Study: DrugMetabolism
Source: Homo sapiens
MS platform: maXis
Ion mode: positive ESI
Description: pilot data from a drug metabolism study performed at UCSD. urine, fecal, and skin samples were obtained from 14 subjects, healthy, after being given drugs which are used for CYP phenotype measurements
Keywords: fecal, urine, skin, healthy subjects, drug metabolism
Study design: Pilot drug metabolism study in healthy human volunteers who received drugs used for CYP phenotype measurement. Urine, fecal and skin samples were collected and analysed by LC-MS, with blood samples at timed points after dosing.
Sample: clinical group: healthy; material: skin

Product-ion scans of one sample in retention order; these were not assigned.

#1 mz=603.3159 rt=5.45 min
MAIN PEAKS | 603.3156
OTHER PEAKS | 81.0237,601.3865,157.1008,117.0835,186.1236,600.4472,601.3019,483.3661,89.0536,215.1442,563.3832,118.0898,175.1393,505.3352,177.1126,331.2021,87.0397,187.1228,214.1302,173.1171,329.2996

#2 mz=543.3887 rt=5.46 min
MAIN PEAKS | 543.3850
OTHER PEAKS | 541.4034,540.3908,540.3440,311.2986,500.3552,541.3160,386.2257,192.0698,95.0816,234.1557,415.3098,267.2770,524.4515,527.4032,117.0854,221.1374,505.4752,540.8634,135.1113,150.1067,211.1330

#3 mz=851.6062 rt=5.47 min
MAIN PEAKS | 851.6061
OTHER PEAKS | 848.5599,847.6180,849.5675,847.5367,849.6218,421.3264,337.1066,497.2820,849.4960,535.3959,850.0267,223.0868,268.1633,383.1741,591.5026,177.1185,296.1478,151.1542,195.2095,423.3055,517.3771

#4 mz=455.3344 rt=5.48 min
MAIN PEAKS | 455.3355
OTHER PEAKS | 453.3364,437.3403,435.3260,452.3316,191.1723,438.3448,367.3429,120.0914,411.3501,126.0887,419.3387,439.3351,124.0282,409.3478,413.3779,452.3856,119.0774,346.2868,164.0695,222.1230,123.1106

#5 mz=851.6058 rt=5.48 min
MAIN PEAKS | 851.6074
OTHER PEAKS | 849.5375,849.5920,337.1112,442.2295,848.5707,849.1505,435.3596,847.5588,259.1591,209.1532,169.0688,850.0605,536.4000,597.3750,529.3849,847.6461,847.9211,538.3032,539.3658,551.3293,823.9863

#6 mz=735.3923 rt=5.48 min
MAIN PEAKS | 735.3936
OTHER PEAKS | 731.5302,733.5231,732.5287,337.1011,733.4418,732.4895,261.1068,615.4456,221.1375,687.0156,439.1119,616.4424,302.2013,143.1068,640.9333,483.2997,93.0297,338.1032,419.3128,655.4912,675.4783

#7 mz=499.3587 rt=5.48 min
MAIN PEAKS | 499.3602,497.3647,497.2744
OTHER PEAKS | 441.2173,496.3368,496.4020,457.3347,479.3843,266.1549,95.0804,189.1079,423.3426,295.2328,323.2076,356.3311,399.2877,442.2178,206.0879,434.3960,227.1298,481.3883,111.0030

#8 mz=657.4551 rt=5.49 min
MAIN PEAKS | 657.4565
OTHER PEAKS | 655.4107,655.4593,654.4149,655.3345,636.4578,337.1093,443.2322,267.1590,438.7850,175.1312,503.3136,655.9044,437.3118,554.3708,166.0912,429.3157,575.8327,581.3188,217.1127,334.2050,407.6933

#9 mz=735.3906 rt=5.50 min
MAIN PEAKS | 735.3915
OTHER PEAKS | 731.5326,733.5229,337.1065,732.5210,261.1112,731.4635,635.4722,655.5009,133.0800,374.2633,247.1721,721.5201,111.1087,421.2369,263.1234,289.0483,439.3499,487.3634,175.1434,189.1273,281.1001

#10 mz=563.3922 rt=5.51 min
MAIN PEAKS | 207.1345,563.3911,560.4196,561.3785,249.1448,561.4340,208.1382
OTHER PEAKS | 298.1368,165.0848,268.1619,207.1025,265.2504,267.1560,251.1273,266.1442,299.1353,283.2698,409.2558,309.2791,483.2318,547.4403,97.0876

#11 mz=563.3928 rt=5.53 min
MAIN PEAKS | 207.1348,561.4023,298.1368,309.2774
OTHER PEAKS | 561.8910,247.2445,207.0988,208.1362,560.4116,266.1532,249.1411,265.2535,560.3691,267.1536,251.1250,483.3679,313.2723,409.2511,485.0728,166.1005,209.1429,310.2893

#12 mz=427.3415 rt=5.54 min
MAIN PEAKS | 427.3424
OTHER PEAKS | 425.3447,191.1774,203.1786,217.1952,215.1853,407.3645,411.3620,425.2939,413.3410,245.2268,409.3558,273.1830,159.1244,315.2717,109.0947,135.1109,197.1247,408.3481,225.1654,307.0533,162.9778

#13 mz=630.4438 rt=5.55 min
MAIN PEAKS | 186.1207,215.1447,117.0872,175.1313,233.1737,244.1644,81.0266,627.4313
OTHER PEAKS | 99.0759,157.0992,621.4180,273.1827,505.3408,563.3782,628.4362,389.2562,157.1225,628.4009,185.1153,87.0391,302.7079,137.1052

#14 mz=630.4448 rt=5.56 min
MAIN PEAKS | 186.1222,117.0876,175.1305,244.1646,273.1855,215.1436,157.1027,81.0251,302.2118,115.0710,99.0759
OTHER PEAKS | 505.3380,627.4359,447.2892,563.3710,291.2118,630.4497,331.2199,233.1673,628.4459,448.2936,563.4124

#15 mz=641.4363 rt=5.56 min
MAIN PEAKS | 641.4335
OTHER PEAKS | 639.4380,639.3768,639.4860,325.1953,638.5027,447.2835,505.3329,630.4349,217.1058,638.9530,337.1075,273.1887,638.4648,159.1079,233.1837,277.1072,118.9946,349.2758,363.2224,326.2027,385.2969

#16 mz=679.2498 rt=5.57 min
MAIN PEAKS | 365.1372,337.1050
OTHER PEAKS | 366.1392,338.1057,677.4773,675.5060,675.4787,676.4465,677.3727,367.1449,675.4315,339.1204,659.4067,537.2690,291.2092,660.9478,188.1092,191.1188,265.1872,179.0990,143.1001,261.1156

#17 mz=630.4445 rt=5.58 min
MAIN PEAKS | 186.1233,175.1307,215.1458,244.1678,117.0848,115.0724,81.0259,185.1195,273.1895,627.4398,157.1013,99.0756,331.2258,101.0924,214.1409,157.1186,425.3483,447.2847,389.2509,291.2224,233.1768,505.3401

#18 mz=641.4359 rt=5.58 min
MAIN PEAKS | 641.4363
OTHER PEAKS | 639.4274,337.1053,638.4962,305.1584,638.3669,638.4441,638.9559,639.3640,313.1975,637.4691,639.4826,149.0590,115.0719,325.1986,638.6146,254.1893,621.4152,622.5714,99.0714,327.1997,325.1503

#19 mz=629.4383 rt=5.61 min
MAIN PEAKS | 626.4135,627.4138,626.9068,387.2335,185.1133,115.0713,439.3514,273.1836,206.1346,331.2280
OTHER PEAKS | 175.1355,214.1365,339.2584,627.9032,254.1728,186.1215,81.0224,329.1988,337.1015,626.4777,249.1710,319.1511

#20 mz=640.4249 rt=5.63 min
MAIN PEAKS | 640.4298,637.4919,637.4307,638.4305
OTHER PEAKS | 325.1973,306.0771,638.4644,638.5244,283.2731,638.5934,198.0691,284.2650,474.5115,637.3222,95.0803,326.1967,228.1371,161.0136,227.1193,395.3812,492.3339,183.0759

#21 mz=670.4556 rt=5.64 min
MAIN PEAKS | 670.4540
OTHER PEAKS | 668.4726,668.1194,667.4756,667.7802,667.4443,667.5214,668.6209,273.1892,667.3745,244.1599,365.1476,423.3717,389.2639,243.1480,362.7051,667.9772,283.2624,447.2980,667.1116,617.3101,309.1958

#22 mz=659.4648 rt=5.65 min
MAIN PEAKS | 186.1215,657.4812,215.1434,175.1312,117.0866,233.1775,244.1642,81.0249,157.0999,389.2647,563.3793,302.2089
OTHER PEAKS | 101.0884,445.2682,545.3554,621.4237,331.2277,656.9302,214.1368,99.0766,525.3640,101.1024

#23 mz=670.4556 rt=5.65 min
MAIN PEAKS | 670.4554
OTHER PEAKS | 667.4685,668.4579,667.7971,667.5054,186.1166,365.1388,283.2660,668.1234,668.6017,244.1678,668.3876,175.1292,667.9326,505.3417,645.5880,668.5210,217.1047,666.5042,667.1104,157.0842,303.2454

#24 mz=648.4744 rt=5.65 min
MAIN PEAKS | 337.1046
OTHER PEAKS | 338.1114,117.0873,175.1283,137.1059,233.1742,204.1506,108.0813,645.4698,115.0709,645.4939,291.2213,166.1245,645.4314,87.0403,646.4470,320.2280,87.0832,89.0548,278.9834,176.1340,648.4792

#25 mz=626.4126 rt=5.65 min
MAIN PEAKS | 623.0322,624.0350,626.4074
OTHER PEAKS | 622.0325,541.0179,623.4266,623.3573,559.0222,623.4887,624.4597,622.9505,267.9401,623.9423,394.9734,539.9932,245.9394,371.1173,624.3602,624.4044,186.1273,558.5901,622.6982

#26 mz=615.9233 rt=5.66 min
MAIN PEAKS | 613.4629,200.1210,87.0382,229.1471,612.4542,81.0240
OTHER PEAKS | 539.9998,612.4236,435.3615,227.9234,612.9080,597.4470,203.1227,244.1738,244.9248,261.1644,186.1272,289.9403,317.1743,515.2934,614.3562,247.9276

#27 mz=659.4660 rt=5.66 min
MAIN PEAKS | 186.1222,215.1451,657.4868,117.0873,175.1317,233.1761,157.0992,389.2536,273.1835,244.1683,447.2897
OTHER PEAKS | 81.0260,505.3389,563.3738,621.4169,401.2134,302.7078,483.3658,331.2318,101.0923,176.1333,564.3892

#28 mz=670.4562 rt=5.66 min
MAIN PEAKS | 670.4543
OTHER PEAKS | 668.4617,668.1286,667.7850,667.4673,311.2964,244.1628,313.1967,117.0881,325.2095,667.3762,340.2349,668.5315,550.7129,663.6434,505.3435,668.6265,215.1389,365.1231,175.1314,432.2740,249.1462

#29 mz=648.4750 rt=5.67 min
MAIN PEAKS | 337.1053
OTHER PEAKS | 175.1331,233.1747,117.0869,338.1087,137.1042,108.0807,291.2159,166.1252,204.1530,87.0384,645.4961,195.1480,99.0746,645.4012,645.4462,262.1932,349.2623,425.3206,101.0901,407.2997,645.9450

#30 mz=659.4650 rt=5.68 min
MAIN PEAKS | 186.1208,215.1458,117.0867,244.1680,657.4871,157.1003,175.1314,81.0249,563.3751,302.2013,331.2267,101.0924,291.2136,273.1842
OTHER PEAKS | 639.4496,233.1714,99.0764,505.3397,659.4628,390.2524,389.2532,447.2935

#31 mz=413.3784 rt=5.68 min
MAIN PEAKS | 395.3699,413.3810,396.3685
OTHER PEAKS | 411.3298,187.1448,159.1141,255.2147,275.2721,213.1600,191.1414,135.1130,231.1725,385.3509,147.1157,111.1123,217.1963,215.1748,133.0982,109.0985,173.1335,177.1255,145.0957

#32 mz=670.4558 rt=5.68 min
MAIN PEAKS | 670.4573
OTHER PEAKS | 667.4468,667.7890,668.4528,667.9187,117.0857,668.3920,311.2919,563.3847,300.1318,413.3786,553.0546,389.2717,273.1580,365.1444,505.3406,641.6826,447.2926,666.6262,667.9646,417.2506,244.1669

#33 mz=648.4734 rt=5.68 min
MAIN PEAKS | 337.1053
OTHER PEAKS | 108.0818,175.1305,233.1759,117.0859,338.1082,137.1038,166.1261,204.1551,115.0698,99.0757,157.1185,262.1929,101.0918,87.0390,645.4418,291.2169,645.4872,645.4117,195.1465,367.2632,224.1700

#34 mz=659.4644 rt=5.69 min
MAIN PEAKS | 657.4888,215.1441,244.1629,186.1223,273.1859,175.1286,389.2508,117.0849,447.2914,185.1147,505.3360,622.4247,157.1012,115.0691,101.0905,561.3642,563.3709,81.0250,564.3755,206.1357,214.1342,233.1714

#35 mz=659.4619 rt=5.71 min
MAIN PEAKS | 657.4825,186.1215,185.1136,273.1873,117.0883,659.4567,215.1401,115.0719,214.1369,244.1642,157.0985,447.2958,99.0754,389.2511,445.2710,563.3726,243.1602,157.1200,175.1258,233.1722,302.2041,380.2491

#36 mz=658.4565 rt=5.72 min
MAIN PEAKS | 185.1139,655.4293,655.9359,115.0708,117.0872,186.1229,156.0924,81.0258,214.1393,273.1823,445.2765,175.1353,387.2431,244.1653,99.0754,389.2508
OTHER PEAKS | 331.2108,563.3820,466.8071,503.3146,561.3745,656.4399

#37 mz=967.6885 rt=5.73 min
MAIN PEAKS | 967.6895
OTHER PEAKS | 965.6660,963.6353,175.1287,485.2443,964.5251,108.0843,964.6755,536.3883,963.7418,965.4993,965.5659,233.1908,366.2243,639.8879,115.0661,734.4250,965.8574,229.1397,753.4608,101.0918,133.0866

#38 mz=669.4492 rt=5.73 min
MAIN PEAKS | 669.4463,667.4507,667.7897,667.4980
OTHER PEAKS | 667.0923,175.1280,413.2195,666.4886,337.1089,284.2650,644.5940,283.2589,311.2894,145.1146,666.9803,117.0859,184.0757,666.7422,261.1136,254.0682,459.3226,206.1421

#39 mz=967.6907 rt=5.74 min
MAIN PEAKS | 967.6917
OTHER PEAKS | 965.6699,964.6177,963.7581,233.1739,965.5844,153.0876,963.5932,964.6979,965.5497,358.2906,534.3583,331.1923,503.8633,963.6528,116.1110,489.2300,879.5491,137.1032,483.3666,593.3256,851.6134

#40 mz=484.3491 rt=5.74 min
MAIN PEAKS | 185.1335,481.3767,484.3559,81.0273,115.1071,481.3422,481.2499,337.1018,371.2448,227.1243,214.1557,173.1546,464.3827,209.0778,99.0328,482.3831,116.1102,151.0660,173.0748,399.2664,445.3578,482.4169

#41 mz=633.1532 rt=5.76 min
MAIN PEAKS | 633.1519
OTHER PEAKS | 373.0977,357.0672,631.4039,631.4546,233.1749,629.4711,87.0381,175.1334,351.2409,630.4687,371.1021,299.0663,368.2765,349.2832,629.4196,335.2179,286.0168,623.4337,146.1086,431.0714,551.4254

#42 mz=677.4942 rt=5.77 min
MAIN PEAKS | 365.1362,337.1036
OTHER PEAKS | 366.1385,117.0871,233.1737,175.1287,204.1516,677.4959,338.1109,675.4757,674.4843,195.1542,137.1046,108.0817,166.1274,118.0884,99.0755,367.1439,115.0743,234.1776,251.1777,310.2292

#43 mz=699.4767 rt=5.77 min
MAIN PEAKS | 699.4758
OTHER PEAKS | 227.1288,697.4734,311.2966,696.5041,337.1069,415.2292,397.2235,696.4237,81.0238,244.1662,136.1144,510.3869,697.5237,312.2991,447.3001,429.1535,680.4888,415.2699,509.3835,661.4888,695.4926

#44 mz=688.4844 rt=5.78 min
MAIN PEAKS | 117.0857,175.1324,215.1451,186.1218,244.1645,685.4949,99.0757,389.2492,233.1733,302.2084,447.2914,505.3345,621.4163,157.1015,291.2195,503.3255,686.4803,115.0723,273.1865,331.2172,679.4559
OTHER PEAKS | 564.3791

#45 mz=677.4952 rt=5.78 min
MAIN PEAKS | 365.1357,337.1039
OTHER PEAKS | 366.1417,175.1322,137.1041,117.0871,233.1720,204.1550,166.1281,108.0834,675.4423,195.1480,675.3858,291.2178,87.0407,675.4921,291.7176,338.1057,674.4457,262.1957,99.0774,115.0707

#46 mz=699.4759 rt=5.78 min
MAIN PEAKS | 699.4758
OTHER PEAKS | 697.5231,175.1318,696.4498,337.1021,186.1193,696.5345,177.1103,680.4771,697.0088,215.1402,227.1313,338.1087,244.1797,697.1733,389.2416,688.4756,509.3802,697.4411,117.0889,253.1708,157.0976

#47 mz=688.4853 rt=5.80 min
MAIN PEAKS | 215.1426,686.4480,117.0868,186.1238,273.1846,685.4799,389.2509,686.9515,175.1290,244.1660,233.1756,185.1136,563.3778,115.0722,157.1028,447.2891,99.0755,331.2359,685.4359,621.4108,206.1350,505.3336

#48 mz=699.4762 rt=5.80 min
MAIN PEAKS | 699.4784
OTHER PEAKS | 117.0902,697.4999,337.1046,108.0822,302.7073,329.1978,696.9977,186.1212,697.4248,81.0243,215.1426,273.1898,331.2167,696.5363,147.1008,688.4868,267.1403,612.9521,697.3303,681.4951,695.3625

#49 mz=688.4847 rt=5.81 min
MAIN PEAKS | 686.4492,186.1211,686.9497,215.1428,117.0877,175.1304,273.1875,447.2935,157.1010,563.3770,244.1614,389.2507,81.0257
OTHER PEAKS | 505.3342,233.1746,115.0700,302.2072,685.4723,99.0752,185.1138,445.2759,429.2832

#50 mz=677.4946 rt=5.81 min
MAIN PEAKS | 365.1340,337.1049,175.1303,233.1753,204.1522,117.0865,108.0816,366.1396,137.1035
OTHER PEAKS | 115.0721,195.1461,166.1273,291.2144,338.1041,176.1363,101.0909,159.1357,367.2740,157.1226,99.0775,309.1954,675.4436

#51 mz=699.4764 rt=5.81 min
MAIN PEAKS | 699.4751
OTHER PEAKS | 697.5110,337.1086,696.5270,217.1034,696.9943,697.4155,278.2190,505.3405,696.4276,157.1037,593.5261,117.0869,157.1172,215.1416,679.4701,317.1732,691.8835,691.8471,186.1305,625.4609,175.1254

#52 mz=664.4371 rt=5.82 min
MAIN PEAKS | 664.4382,662.4411
OTHER PEAKS | 661.4712,351.2137,239.0981,243.1606,551.3450,365.1438,175.1345,303.2525,455.2357,477.3692,215.1607,661.3589,662.5056,293.2028,349.1591,468.3087,649.6782,217.0368,661.9558,619.2797

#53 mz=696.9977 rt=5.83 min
MAIN PEAKS | 337.1050,697.0057,695.4773,693.4873,175.1342,233.1751,117.0874,338.1175,688.4885,215.1443,273.1737,529.2958,564.3732,409.2973,169.0480,621.4347,389.2686,694.4182,137.0595,157.1243,165.0940,679.7594

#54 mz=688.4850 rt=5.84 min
MAIN PEAKS | 186.1220,175.1293,215.1420,244.1682,117.0873,81.0266,185.1145,685.4552,214.1380,447.2982,389.2543,505.3252,686.4503,273.1897,686.9454,233.1747,157.1028,157.1160,101.0904,679.4594,563.3723,387.2349

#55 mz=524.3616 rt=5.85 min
MAIN PEAKS | 524.3619
OTHER PEAKS | 522.5969,173.1529,521.3330,522.3672,277.2232,211.2018,521.4166,507.3904,171.0948,279.0997,187.1028,481.3572,481.7211,149.0589,402.2651,522.8371,214.1659,487.3718,291.2224,339.2517,517.0433

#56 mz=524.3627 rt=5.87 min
MAIN PEAKS | 524.3606
OTHER PEAKS | 522.5958,214.1555,521.3807,522.4064,185.1336,522.3561,323.2393,337.1041,509.4178,295.2282,95.0818,501.6016,494.7936,521.4508,115.1081,454.0987,465.3347,506.3847,205.1136,296.3226,507.9956

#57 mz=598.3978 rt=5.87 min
MAIN PEAKS | 598.3978
OTHER PEAKS | 515.3970,595.3917,115.0708,595.4233,117.0870,175.1316,595.9373,580.2809,433.2916,133.0816,167.0770,113.1260,365.1332,561.2592,244.1644,437.3387,171.1005,192.0767,243.1540,516.4022,554.3387

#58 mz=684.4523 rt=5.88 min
MAIN PEAKS | 684.4534
OTHER PEAKS | 365.1291,315.0284,681.5215,337.1027,366.1426,681.4280,214.1354,681.9602,680.4183,371.0930,680.9483,117.0851,186.1204,297.0148,649.4405,650.5660,341.0150,339.1070,200.1196,233.1729,245.1083

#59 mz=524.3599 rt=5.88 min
MAIN PEAKS | 524.3601,522.5999
OTHER PEAKS | 277.2177,295.2212,516.2930,521.0700,217.2012,337.1462,521.3665,81.0301,354.3180,496.2947,197.1577,187.1482,208.0438,470.3373,163.1075,423.1148,522.4185,99.1194,359.0203,117.0826

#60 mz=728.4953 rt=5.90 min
MAIN PEAKS | 728.4966,337.1038
OTHER PEAKS | 724.9657,725.4687,724.4592,215.1446,725.5461,338.1023,725.6685,175.1325,115.0709,423.3739,725.9600,726.0147,157.1024,479.3441,137.1003,506.3573,563.3751,391.2694,403.2438,679.4603
